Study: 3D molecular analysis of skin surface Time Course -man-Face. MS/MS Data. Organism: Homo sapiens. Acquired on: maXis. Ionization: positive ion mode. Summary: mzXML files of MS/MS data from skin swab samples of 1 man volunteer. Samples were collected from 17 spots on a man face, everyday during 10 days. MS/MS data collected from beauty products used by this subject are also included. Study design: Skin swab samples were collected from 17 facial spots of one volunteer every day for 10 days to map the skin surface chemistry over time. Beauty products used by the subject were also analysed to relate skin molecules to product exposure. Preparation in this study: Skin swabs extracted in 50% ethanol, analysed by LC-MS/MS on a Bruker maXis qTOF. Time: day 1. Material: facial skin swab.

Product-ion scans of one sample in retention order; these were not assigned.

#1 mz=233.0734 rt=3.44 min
mass/charge | Rel. Int.
----- | -----
103.110 | 71
104.015 | 93
121.942 | 72
127.933 | 63
141.095 | 76
173.959 | 78
189.029 | 71
192.081 | 100
199.073 | 79
206.101 | 68
212.142 | 82
214.914 | 82
218.794 | 63
231.100 | 76

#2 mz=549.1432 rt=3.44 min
mass/charge | Rel. Int.
----- | -----
115.958 | 86
133.064 | 82
215.130 | 67
270.994 | 90
336.188 | 90
369.974 | 65
416.977 | 71
435.175 | 86
457.232 | 100
497.165 | 67
504.045 | 82
505.158 | 78
519.007 | 96
547.234 | 65

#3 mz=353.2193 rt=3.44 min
mass/charge | Rel. Int.
----- | -----
109.096 | 44
131.900 | 45
241.069 | 57
293.138 | 40
293.203 | 69
306.097 | 62
309.166 | 61
327.127 | 41
328.132 | 39
334.216 | 41
335.217 | 39
336.224 | 39
351.175 | 54
351.210 | 100

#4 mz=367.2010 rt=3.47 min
mass/charge | Rel. Int.
----- | -----
107.090 | 27
110.958 | 22
140.961 | 31
165.850 | 21
252.929 | 27
257.156 | 29
282.054 | 22
304.171 | 25
311.128 | 26
323.118 | 25
348.104 | 29
365.128 | 26
365.198 | 76
367.204 | 100

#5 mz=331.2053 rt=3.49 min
mass/charge | Rel. Int.
----- | -----
126.888 | 30
267.161 | 17
270.100 | 20
271.105 | 11
282.168 | 48
285.178 | 26
290.893 | 19
292.698 | 36
313.097 | 25
319.070 | 33
328.654 | 37
329.189 | 22
331.209 | 100

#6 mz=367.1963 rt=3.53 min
mass/charge | Rel. Int.
----- | -----
74.877 | 69
131.081 | 56
165.066 | 65
251.117 | 79
263.989 | 74
279.087 | 57
284.792 | 79
309.161 | 60
315.174 | 57
335.739 | 100
340.827 | 63
365.136 | 87
365.197 | 78
365.250 | 57

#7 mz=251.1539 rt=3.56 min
mass/charge | Rel. Int.
----- | -----
155.987 | 100
194.012 | 93
209.115 | 58
210.121 | 64
212.995 | 76
217.072 | 69
218.059 | 90
233.156 | 81
249.147 | 69
249.296 | 20

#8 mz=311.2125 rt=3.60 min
mass/charge | Rel. Int.
----- | -----
135.046 | 53
163.113 | 47
171.982 | 60
175.202 | 49
196.024 | 52
209.046 | 47
209.124 | 65
256.126 | 65
271.102 | 69
271.253 | 53
273.187 | 55
274.159 | 63
309.128 | 100
309.174 | 57

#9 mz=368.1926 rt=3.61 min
mass/charge | Rel. Int.
----- | -----
183.106 | 84
193.159 | 54
220.009 | 100
228.051 | 72
251.131 | 61
280.169 | 80
282.178 | 61
283.024 | 46
309.159 | 56
329.185 | 59
335.218 | 62
365.193 | 59
366.130 | 66
366.199 | 54

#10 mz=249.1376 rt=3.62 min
mass/charge | Rel. Int.
----- | -----
120.990 | 83
132.985 | 94
149.034 | 82
166.987 | 58
192.949 | 55
199.090 | 71
204.059 | 97
208.089 | 100
221.099 | 68
227.055 | 51
232.060 | 69
232.087 | 82
236.101 | 83
238.065 | 78

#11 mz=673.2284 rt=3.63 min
mass/charge | Rel. Int.
----- | -----
151.036 | 34
163.075 | 32
181.052 | 100
182.054 | 55
205.048 | 36
280.999 | 34
297.138 | 41
303.096 | 36
313.926 | 41
323.870 | 32
344.109 | 39
634.683 | 47
641.197 | 34
653.375 | 36

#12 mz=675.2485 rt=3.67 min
mass/charge | Rel. Int.
----- | -----
151.038 | 40
181.052 | 100
221.105 | 39
251.030 | 33
311.052 | 38
313.095 | 67
331.150 | 69
343.106 | 69
344.135 | 31
385.110 | 30
416.116 | 32
572.588 | 34
626.113 | 30
639.241 | 31

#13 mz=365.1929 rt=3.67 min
mass/charge | Rel. Int.
----- | -----
83.916 | 58
185.056 | 36
189.049 | 36
229.032 | 35
231.161 | 46
252.173 | 44
261.107 | 40
262.943 | 36
308.110 | 53
323.079 | 38
343.021 | 47
363.193 | 41
363.216 | 38
365.194 | 100

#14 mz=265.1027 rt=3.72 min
mass/charge | Rel. Int.
----- | -----
97.069 | 93
122.165 | 80
131.086 | 77
140.923 | 80
161.132 | 80
180.944 | 84
194.178 | 89
204.971 | 86
205.088 | 79
205.133 | 80
216.074 | 100
217.102 | 77
223.095 | 84
235.096 | 68

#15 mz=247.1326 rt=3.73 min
mass/charge | Rel. Int.
----- | -----
123.117 | 58
126.100 | 80
160.037 | 28
208.112 | 100
215.092 | 60
217.020 | 27
226.896 | 45
227.022 | 50
238.182 | 8
245.106 | 80

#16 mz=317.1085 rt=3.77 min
mass/charge | Rel. Int.
----- | -----
103.051 | 42
105.033 | 48
123.039 | 54
176.031 | 49
185.042 | 49
191.038 | 67
240.099 | 58
251.094 | 58
252.097 | 56
256.171 | 53
259.052 | 100
291.039 | 68
315.175 | 48
317.109 | 81

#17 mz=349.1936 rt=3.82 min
mass/charge | Rel. Int.
----- | -----
102.088 | 38
124.963 | 58
194.031 | 33
225.092 | 46
237.102 | 24
251.138 | 35
267.162 | 39
302.217 | 50
303.162 | 41
325.039 | 35
328.135 | 48
333.206 | 40
347.179 | 34
349.196 | 100

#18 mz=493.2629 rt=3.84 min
mass/charge | Rel. Int.
----- | -----
222.145 | 49
227.067 | 38
288.915 | 36
321.125 | 34
321.175 | 48
325.121 | 48
339.092 | 42
343.216 | 36
358.078 | 41
433.209 | 30
442.283 | 33
473.305 | 31
491.205 | 45
491.261 | 100

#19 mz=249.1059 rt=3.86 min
mass/charge | Rel. Int.
----- | -----
121.100 | 75
135.050 | 89
149.947 | 67
159.147 | 64
165.023 | 73
165.135 | 70
206.971 | 81
214.004 | 68
221.099 | 78
227.115 | 79
232.913 | 83
240.081 | 57
242.090 | 100
245.137 | 75

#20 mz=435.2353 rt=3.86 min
mass/charge | Rel. Int.
----- | -----
103.055 | 91
146.875 | 66
169.123 | 70
173.057 | 73
176.076 | 82
181.049 | 64
209.112 | 64
245.103 | 64
324.131 | 89
367.090 | 75
396.155 | 75
400.134 | 100
400.214 | 73
421.132 | 77

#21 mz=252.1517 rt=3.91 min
mass/charge | Rel. Int.
----- | -----
113.064 | 85
133.966 | 83
135.053 | 92
174.009 | 69
178.852 | 85
193.116 | 81
211.922 | 69
219.090 | 90
229.093 | 98
235.166 | 75
237.228 | 96
241.125 | 100
250.119 | 77
250.148 | 96

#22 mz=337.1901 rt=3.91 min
mass/charge | Rel. Int.
----- | -----
125.017 | 33
151.155 | 33
162.999 | 40
165.128 | 30
177.823 | 41
179.110 | 29
184.134 | 34
224.931 | 30
245.047 | 31
309.110 | 34
329.095 | 27
335.131 | 30
335.184 | 100
335.222 | 30

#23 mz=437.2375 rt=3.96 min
mass/charge | Rel. Int.
----- | -----
99.046 | 38
200.880 | 40
244.959 | 36
295.101 | 38
336.133 | 27
347.187 | 27
352.993 | 41
373.185 | 31
378.200 | 43
379.095 | 51
394.849 | 37
434.229 | 31
435.229 | 33
435.280 | 100

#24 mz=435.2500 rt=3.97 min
mass/charge | Rel. Int.
----- | -----
83.869 | 73
113.893 | 62
151.026 | 92
192.082 | 75
197.015 | 69
206.991 | 77
277.176 | 69
290.164 | 86
323.265 | 64
372.102 | 73
389.167 | 67
399.139 | 92
433.218 | 72
433.257 | 100

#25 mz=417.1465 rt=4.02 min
mass/charge | Rel. Int.
----- | -----
121.109 | 65
141.181 | 80
181.046 | 74
201.055 | 69
211.131 | 68
213.114 | 100
243.125 | 86
305.099 | 75
307.035 | 74
323.132 | 65
327.198 | 78
371.120 | 77
371.177 | 71
410.201 | 85

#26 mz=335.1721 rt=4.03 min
mass/charge | Rel. Int.
----- | -----
123.161 | 73
148.175 | 65
198.952 | 79
210.146 | 92
237.102 | 98
289.114 | 100
295.152 | 92
297.032 | 96
300.883 | 56
333.118 | 73
333.202 | 62
333.231 | 33

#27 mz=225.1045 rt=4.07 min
mass/charge | Rel. Int.
----- | -----
163.946 | 81
164.921 | 71
165.084 | 83
180.132 | 100
182.964 | 92
206.107 | 81
209.159 | 58
223.203 | 68

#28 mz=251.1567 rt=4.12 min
mass/charge | Rel. Int.
----- | -----
101.979 | 25
131.090 | 46
153.023 | 27
154.049 | 25
168.940 | 36
193.015 | 28
195.120 | 50
205.091 | 24
206.044 | 36
211.132 | 29
231.055 | 35
235.142 | 30
240.260 | 31
249.149 | 100

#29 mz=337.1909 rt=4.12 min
mass/charge | Rel. Int.
----- | -----
131.004 | 94
136.079 | 90
155.068 | 85
225.059 | 79
239.951 | 23
248.734 | 100
289.185 | 81
317.129 | 46
317.214 | 56
335.191 | 73
335.216 | 63

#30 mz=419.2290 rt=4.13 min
mass/charge | Rel. Int.
----- | -----
99.914 | 100
107.078 | 69
115.060 | 78
167.069 | 65
190.060 | 96
205.099 | 73
226.947 | 69
259.139 | 91
294.038 | 82
357.208 | 75
374.147 | 73
378.220 | 78
382.151 | 64
417.265 | 71

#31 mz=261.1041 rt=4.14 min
mass/charge | Rel. Int.
----- | -----
133.037 | 61
136.061 | 70
158.992 | 36
185.164 | 43
195.020 | 72
195.139 | 62
201.081 | 62
218.006 | 49
221.114 | 70
223.997 | 36
238.176 | 100
240.072 | 70
258.896 | 46
259.139 | 51

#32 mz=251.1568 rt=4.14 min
mass/charge | Rel. Int.
----- | -----
122.129 | 93
126.962 | 81
167.085 | 89
185.988 | 93
209.173 | 74
220.771 | 83
230.964 | 61
233.196 | 61
234.950 | 9
235.139 | 52
243.833 | 33
249.092 | 65
249.145 | 100

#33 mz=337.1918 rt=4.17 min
mass/charge | Rel. Int.
----- | -----
167.106 | 54
174.990 | 67
210.225 | 74
215.790 | 68
229.159 | 51
245.830 | 62
248.756 | 51
279.154 | 51
296.676 | 89
297.108 | 69
314.156 | 61
325.086 | 79
335.145 | 51
335.187 | 100

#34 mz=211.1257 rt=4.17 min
mass/charge | Rel. Int.
----- | -----
143.995 | 100
145.098 | 82
151.055 | 82
171.816 | 78
209.087 | 62
209.124 | 58
209.202 | 90

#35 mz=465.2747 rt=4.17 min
mass/charge | Rel. Int.
----- | -----
191.107 | 89
227.124 | 57
251.113 | 71
263.114 | 69
267.120 | 66
301.180 | 61
347.125 | 84
420.215 | 64
431.145 | 74
431.280 | 79
463.247 | 59
463.289 | 100
463.772 | 64
465.277 | 64

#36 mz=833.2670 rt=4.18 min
mass/charge | Rel. Int.
----- | -----
175.040 | 69
205.043 | 100
207.066 | 63
226.953 | 72
237.068 | 77
262.063 | 67
275.238 | 69
314.194 | 61
397.142 | 66
469.188 | 70
493.406 | 66
515.446 | 66
614.648 | 61
710.721 | 69

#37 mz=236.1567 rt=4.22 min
mass/charge | Rel. Int.
----- | -----
98.979 | 71
105.033 | 59
131.008 | 64
142.860 | 7
152.942 | 45
163.075 | 100
177.009 | 49
197.023 | 53
225.062 | 59

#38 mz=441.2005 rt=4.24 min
mass/charge | Rel. Int.
----- | -----
173.133 | 66
195.058 | 100
219.086 | 63
227.136 | 59
231.079 | 80
244.135 | 68
273.098 | 75
300.137 | 63
311.013 | 84
361.127 | 68
384.844 | 59
385.113 | 66
439.220 | 59
439.328 | 68

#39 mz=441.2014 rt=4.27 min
mass/charge | Rel. Int.
----- | -----
93.973 | 25
130.033 | 25
153.092 | 15
227.172 | 19
233.168 | 13
245.137 | 13
247.129 | 27
304.904 | 21
334.344 | 25
367.192 | 23
395.106 | 14
415.008 | 22
439.276 | 16
441.205 | 100

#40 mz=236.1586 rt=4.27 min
mass/charge | Rel. Int.
----- | -----
147.121 | 61
163.073 | 61
165.089 | 16
177.054 | 80
179.033 | 100
215.036 | 77
219.133 | 54
228.100 | 79
234.093 | 91

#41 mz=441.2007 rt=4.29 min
mass/charge | Rel. Int.
----- | -----
145.105 | 65
147.082 | 84
151.031 | 78
155.109 | 91
159.077 | 76
231.058 | 65
235.087 | 93
282.198 | 88
291.128 | 79
379.929 | 64
403.837 | 74
423.112 | 88
430.186 | 100
433.263 | 90

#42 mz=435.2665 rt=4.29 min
mass/charge | Rel. Int.
----- | -----
95.089 | 19
112.999 | 24
181.121 | 17
221.049 | 18
230.139 | 17
233.111 | 22
241.075 | 27
250.123 | 17
285.027 | 18
287.101 | 22
401.222 | 16
402.227 | 16
433.204 | 27
435.268 | 100

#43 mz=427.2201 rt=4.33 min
mass/charge | Rel. Int.
----- | -----
117.063 | 86
205.122 | 51
233.025 | 56
243.128 | 57
372.267 | 46
388.181 | 63
401.130 | 67
407.199 | 58
409.125 | 54
409.262 | 47
424.193 | 56
425.210 | 50
425.243 | 53
425.292 | 100

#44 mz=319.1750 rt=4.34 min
mass/charge | Rel. Int.
----- | -----
121.030 | 98
127.074 | 93
173.104 | 63
228.936 | 98
250.961 | 72
256.273 | 56
257.159 | 74
261.113 | 82
266.095 | 49
289.158 | 98
300.158 | 100
303.179 | 72
305.071 | 58
311.178 | 70

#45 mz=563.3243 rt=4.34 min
mass/charge | Rel. Int.
----- | -----
100.117 | 67
107.043 | 64
135.002 | 80
147.048 | 62
158.964 | 85
206.038 | 76
269.084 | 73
312.091 | 60
325.110 | 100
353.105 | 65
421.831 | 100
448.878 | 62
560.216 | 76
560.315 | 67

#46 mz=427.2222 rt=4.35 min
mass/charge | Rel. Int.
----- | -----
151.114 | 49
181.091 | 46
183.098 | 50
189.111 | 51
204.137 | 49
221.985 | 52
276.109 | 56
299.217 | 51
345.180 | 55
369.193 | 52
378.777 | 50
395.125 | 57
425.214 | 93
425.250 | 100

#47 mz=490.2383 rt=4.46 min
mass/charge | Rel. Int.
----- | -----
273.053 | 63
298.189 | 100
301.156 | 84
335.174 | 64
375.172 | 66
395.019 | 68
407.180 | 86
439.241 | 75
447.239 | 68
456.233 | 80
469.243 | 68
471.263 | 91
472.253 | 70
488.655 | 89

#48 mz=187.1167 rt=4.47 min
mass/charge | Rel. Int.
----- | -----
87.113 | 26
99.979 | 20
101.027 | 15
144.985 | 30
145.102 | 18
145.930 | 24
156.943 | 17
160.993 | 31
161.946 | 14
162.014 | 24
163.090 | 28
172.097 | 26
185.112 | 17
187.120 | 100

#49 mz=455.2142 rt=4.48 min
mass/charge | Rel. Int.
----- | -----
195.999 | 67
226.060 | 69
235.141 | 66
251.055 | 64
274.264 | 64
298.976 | 64
321.142 | 82
331.130 | 98
369.997 | 95
386.779 | 82
419.251 | 67
422.002 | 72
452.190 | 67
453.231 | 100

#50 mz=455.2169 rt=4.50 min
mass/charge | Rel. Int.
----- | -----
238.056 | 6
241.142 | 8
273.091 | 7
295.107 | 7
301.138 | 7
315.118 | 7
317.135 | 7
336.234 | 8
384.109 | 7
387.381 | 7
413.071 | 8
439.135 | 7
452.304 | 7
455.222 | 100

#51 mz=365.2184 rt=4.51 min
mass/charge | Rel. Int.
----- | -----
123.052 | 97
167.069 | 100
219.165 | 73
235.126 | 63
251.124 | 43
273.898 | 37
297.100 | 54
327.263 | 37
331.184 | 76
346.131 | 73
347.035 | 37
350.197 | 52
363.210 | 40
363.259 | 76

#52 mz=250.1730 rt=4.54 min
mass/charge | Rel. Int.
----- | -----
122.105 | 100
125.097 | 71
147.072 | 69
161.969 | 94
168.012 | 44
189.942 | 10
221.040 | 23
227.988 | 77
229.879 | 81
232.843 | 65
233.150 | 60
235.209 | 85
241.842 | 79
245.957 | 25

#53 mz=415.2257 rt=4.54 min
mass/charge | Rel. Int.
----- | -----
171.104 | 66
191.073 | 100
219.112 | 80
228.135 | 73
256.152 | 69
263.133 | 98
324.171 | 52
353.120 | 48
377.136 | 91
393.126 | 52
397.225 | 69
400.759 | 64
413.157 | 55
413.234 | 80

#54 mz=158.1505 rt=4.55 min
mass/charge | Rel. Int.
----- | -----
102.092 | 37
106.991 | 40
113.969 | 39
141.957 | 32
158.154 | 100

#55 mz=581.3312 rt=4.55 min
mass/charge | Rel. Int.
----- | -----
199.180 | 62
277.182 | 44
303.131 | 46
337.192 | 46
351.170 | 69
353.198 | 41
463.278 | 50
479.900 | 46
550.213 | 50
561.309 | 43
571.793 | 54
578.306 | 41
578.352 | 48
579.347 | 100

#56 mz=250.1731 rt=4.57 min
mass/charge | Rel. Int.
----- | -----
92.120 | 93
109.062 | 66
125.097 | 69
136.010 | 66
147.991 | 67
161.101 | 100
182.019 | 59
209.150 | 64
212.012 | 62
221.084 | 61
228.283 | 69
231.142 | 75
233.162 | 56
238.099 | 72

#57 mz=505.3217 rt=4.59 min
mass/charge | Rel. Int.
----- | -----
125.097 | 65
249.073 | 49
279.107 | 48
293.179 | 68
342.899 | 60
371.200 | 49
390.192 | 47
403.241 | 53
415.032 | 60
439.124 | 49
447.130 | 53
449.300 | 47
470.343 | 73
503.289 | 100

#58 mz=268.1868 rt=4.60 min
mass/charge | Rel. Int.
----- | -----
166.871 | 62
211.129 | 62
238.084 | 76
243.839 | 100
250.178 | 76
251.178 | 55
266.170 | 60

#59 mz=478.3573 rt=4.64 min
mass/charge | Rel. Int.
----- | -----
186.942 | 21
198.806 | 19
225.011 | 14
250.179 | 100
251.188 | 36
263.091 | 21
299.159 | 12
322.867 | 18
341.238 | 13
349.122 | 16
390.042 | 13
432.935 | 14
458.739 | 18
475.328 | 12

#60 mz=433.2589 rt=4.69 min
mass/charge | Rel. Int.
----- | -----
135.053 | 79
136.947 | 65
158.164 | 85
233.111 | 100
259.052 | 88
336.217 | 98
337.254 | 77
341.217 | 63
362.195 | 77
379.235 | 83
413.258 | 52
431.136 | 63
431.245 | 98
433.254 | 79

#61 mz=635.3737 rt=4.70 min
mass/charge | Rel. Int.
----- | -----
135.169 | 54
249.145 | 48
270.975 | 42
275.165 | 44
428.669 | 46
435.237 | 39
452.910 | 44
463.248 | 38
504.260 | 50
587.235 | 42
604.398 | 48
633.365 | 42
633.377 | 70
635.375 | 100

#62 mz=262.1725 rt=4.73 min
mass/charge | Rel. Int.
----- | -----
79.057 | 74
92.063 | 55
173.922 | 93
176.977 | 55
190.996 | 100
197.012 | 48
201.165 | 86
202.098 | 29
237.102 | 79
245.162 | 95
260.126 | 24

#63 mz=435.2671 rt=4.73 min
mass/charge | Rel. Int.
----- | -----
161.205 | 48
209.077 | 33
273.197 | 37
286.760 | 28
303.190 | 31
323.877 | 27
331.174 | 30
368.192 | 33
406.120 | 33
417.249 | 41
428.190 | 36
433.220 | 27
433.252 | 44
435.271 | 100

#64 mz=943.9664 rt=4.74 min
mass/charge | Rel. Int.
----- | -----
409.033 | 52
419.206 | 70
447.142 | 73
477.157 | 60
521.913 | 73
684.781 | 70
691.087 | 54
700.052 | 60
715.939 | 63
839.958 | 56
883.232 | 79
896.061 | 62
922.726 | 84
942.173 | 100

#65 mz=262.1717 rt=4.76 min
mass/charge | Rel. Int.
----- | -----
131.088 | 87
135.007 | 19
136.052 | 100
143.997 | 69
147.168 | 9
176.837 | 100
179.960 | 76
200.192 | 59
204.968 | 41
227.805 | 43
241.112 | 48
245.072 | 52
247.129 | 63
256.114 | 100

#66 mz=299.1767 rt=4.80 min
mass/charge | Rel. Int.
----- | -----
97.065 | 79
121.102 | 77
219.085 | 62
220.147 | 54
240.244 | 100
257.247 | 68
279.110 | 73
279.213 | 75
289.073 | 57
296.767 | 29
297.237 | 62
297.275 | 61

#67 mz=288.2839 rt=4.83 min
mass/charge | Rel. Int.
----- | -----
113.060 | 29
127.029 | 91
171.138 | 68
220.939 | 86
222.801 | 100
231.103 | 70
243.870 | 36
253.220 | 87
258.121 | 82
271.158 | 23

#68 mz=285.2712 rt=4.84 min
mass/charge | Rel. Int.
----- | -----
132.965 | 83
148.001 | 69
149.097 | 100
195.139 | 92
215.173 | 65
223.892 | 81
225.145 | 77
225.788 | 21
228.057 | 60
247.085 | 87
247.166 | 38
266.202 | 73
270.778 | 87
285.270 | 75

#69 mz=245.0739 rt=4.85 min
mass/charge | Rel. Int.
----- | -----
123.110 | 60
144.001 | 67
160.975 | 59
179.102 | 54
187.092 | 57
189.133 | 59
189.942 | 49
204.126 | 51
205.068 | 46
212.148 | 62
221.771 | 46
228.018 | 44
229.861 | 59
243.230 | 100

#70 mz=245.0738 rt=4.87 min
mass/charge | Rel. Int.
----- | -----
98.033 | 8
120.086 | 5
121.971 | 7
124.870 | 6
125.094 | 6
135.053 | 11
165.962 | 5
200.097 | 7
205.094 | 6
213.068 | 8
222.100 | 8
229.204 | 5
233.731 | 5
245.078 | 100

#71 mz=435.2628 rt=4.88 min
mass/charge | Rel. Int.
----- | -----
137.098 | 59
145.191 | 37
233.855 | 46
245.079 | 100
261.151 | 40
293.182 | 52
295.220 | 39
308.882 | 46
353.191 | 37
365.132 | 36
365.197 | 68
399.214 | 37
433.244 | 60
433.292 | 40

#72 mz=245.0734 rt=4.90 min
mass/charge | Rel. Int.
----- | -----
97.991 | 15
99.117 | 11
124.002 | 12
148.039 | 12
155.892 | 2
188.062 | 12
206.035 | 13
218.194 | 10
227.004 | 9
227.190 | 12
229.047 | 12
245.076 | 100

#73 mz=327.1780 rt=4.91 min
mass/charge | Rel. Int.
----- | -----
110.979 | 25
135.051 | 100
136.061 | 30
139.074 | 25
144.066 | 29
208.885 | 24
215.077 | 46
216.129 | 33
235.126 | 21
260.078 | 31
278.097 | 40
285.287 | 41
303.294 | 32
325.214 | 19

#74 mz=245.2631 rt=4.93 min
mass/charge | Rel. Int.
----- | -----
133.050 | 74
135.059 | 100
149.131 | 98
180.105 | 84
226.078 | 84
226.174 | 77

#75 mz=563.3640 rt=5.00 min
mass/charge | Rel. Int.
----- | -----
156.945 | 59
193.020 | 68
193.128 | 57
251.137 | 62
265.141 | 57
273.210 | 66
277.941 | 79
304.897 | 62
312.960 | 65
330.833 | 78
352.177 | 66
545.349 | 100
560.997 | 57
561.315 | 72

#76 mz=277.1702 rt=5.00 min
mass/charge | Rel. Int.
----- | -----
131.006 | 60
131.074 | 35
181.131 | 67
197.084 | 12
213.128 | 49
220.936 | 13
226.239 | 28
245.096 | 46
253.084 | 5
265.962 | 6
275.128 | 100
275.154 | 42

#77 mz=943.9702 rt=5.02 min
mass/charge | Rel. Int.
----- | -----
167.077 | 55
216.917 | 44
365.139 | 43
390.156 | 50
410.087 | 38
435.174 | 35
498.426 | 49
505.220 | 43
507.060 | 35
787.053 | 38
851.974 | 41
876.931 | 52
887.886 | 42
943.980 | 100

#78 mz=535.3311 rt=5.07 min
mass/charge | Rel. Int.
----- | -----
128.955 | 32
188.890 | 32
215.072 | 34
245.131 | 30
259.094 | 45
291.152 | 33
392.204 | 42
417.229 | 35
424.903 | 41
425.166 | 32
477.154 | 35
496.146 | 34
533.339 | 33
535.328 | 100

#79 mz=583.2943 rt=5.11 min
mass/charge | Rel. Int.
----- | -----
111.049 | 100
167.979 | 65
197.085 | 61
205.099 | 69
297.190 | 74
315.006 | 93
365.147 | 83
373.220 | 61
393.024 | 81
397.245 | 91
479.791 | 67
514.154 | 72
549.366 | 78
566.328 | 69

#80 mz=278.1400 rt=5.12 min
mass/charge | Rel. Int.
----- | -----
99.044 | 96
173.099 | 100
179.136 | 61
222.870 | 86
244.997 | 16
276.185 | 88

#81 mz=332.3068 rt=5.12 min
mass/charge | Rel. Int.
----- | -----
143.110 | 63
177.163 | 69
232.928 | 65
253.179 | 85
279.194 | 100
317.214 | 71
330.089 | 42
330.219 | 69

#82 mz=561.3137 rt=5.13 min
mass/charge | Rel. Int.
----- | -----
171.100 | 33
213.116 | 55
245.138 | 47
355.064 | 30
373.220 | 52
376.858 | 35
387.242 | 50
388.236 | 51
402.211 | 38
446.877 | 34
525.313 | 31
543.320 | 100
544.330 | 57
559.322 | 75

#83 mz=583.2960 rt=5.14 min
mass/charge | Rel. Int.
----- | -----
116.992 | 55
119.026 | 57
163.111 | 50
206.132 | 71
245.118 | 50
303.145 | 50
495.312 | 60
515.228 | 50
520.223 | 59
551.325 | 52
563.343 | 52
567.195 | 57
580.976 | 100
581.334 | 70

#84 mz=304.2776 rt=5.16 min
mass/charge | Rel. Int.
----- | -----
115.069 | 65
224.247 | 70
236.168 | 93
259.963 | 81
260.136 | 75
263.831 | 72
271.857 | 100
275.118 | 65
277.298 | 84
281.133 | 86
281.827 | 61
286.275 | 72
302.213 | 70
302.269 | 63

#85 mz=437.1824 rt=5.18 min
mass/charge | Rel. Int.
----- | -----
187.062 | 60
249.142 | 75
261.989 | 88
325.225 | 82
332.084 | 77
355.743 | 63
356.168 | 75
369.206 | 63
371.224 | 63
377.164 | 62
378.967 | 62
405.166 | 70
435.217 | 67
435.276 | 100

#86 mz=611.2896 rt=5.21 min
mass/charge | Rel. Int.
----- | -----
84.993 | 74
97.104 | 82
199.169 | 60
288.925 | 59
338.956 | 69
367.212 | 57
528.179 | 56
536.887 | 66
541.217 | 56
578.198 | 76
589.832 | 76
603.195 | 62
609.271 | 100
609.364 | 63

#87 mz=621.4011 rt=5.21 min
mass/charge | Rel. Int.
----- | -----
254.149 | 52
325.114 | 61
345.247 | 76
429.275 | 45
437.237 | 51
463.214 | 49
463.261 | 60
468.946 | 60
473.309 | 49
543.372 | 48
600.929 | 57
601.246 | 61
603.371 | 99
619.393 | 100

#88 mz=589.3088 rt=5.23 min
mass/charge | Rel. Int.
----- | -----
125.101 | 20
153.092 | 21
213.115 | 30
227.130 | 63
313.217 | 42
383.210 | 32
401.218 | 91
402.222 | 25
415.228 | 26
416.235 | 23
535.295 | 33
553.303 | 66
571.318 | 100
587.299 | 25

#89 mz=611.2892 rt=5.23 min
mass/charge | Rel. Int.
----- | -----
125.099 | 98
211.103 | 94
227.125 | 92
281.183 | 94
328.875 | 88
359.186 | 76
401.265 | 84
442.303 | 100
486.572 | 78
497.179 | 80
523.660 | 84
526.789 | 98
548.105 | 86
593.303 | 76

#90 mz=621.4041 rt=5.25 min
mass/charge | Rel. Int.
----- | -----
123.081 | 68
135.004 | 72
215.138 | 78
235.133 | 68
301.892 | 58
341.287 | 100
359.205 | 61
364.269 | 64
384.208 | 84
414.874 | 63
424.669 | 66
430.525 | 61
619.342 | 70
619.386 | 76

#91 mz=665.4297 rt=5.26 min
mass/charge | Rel. Int.
----- | -----
155.066 | 40
183.030 | 34
226.941 | 36
258.163 | 45
295.162 | 51
319.193 | 36
351.209 | 42
417.208 | 33
451.213 | 31
523.324 | 33
603.385 | 35
622.771 | 36
663.405 | 32
665.437 | 100
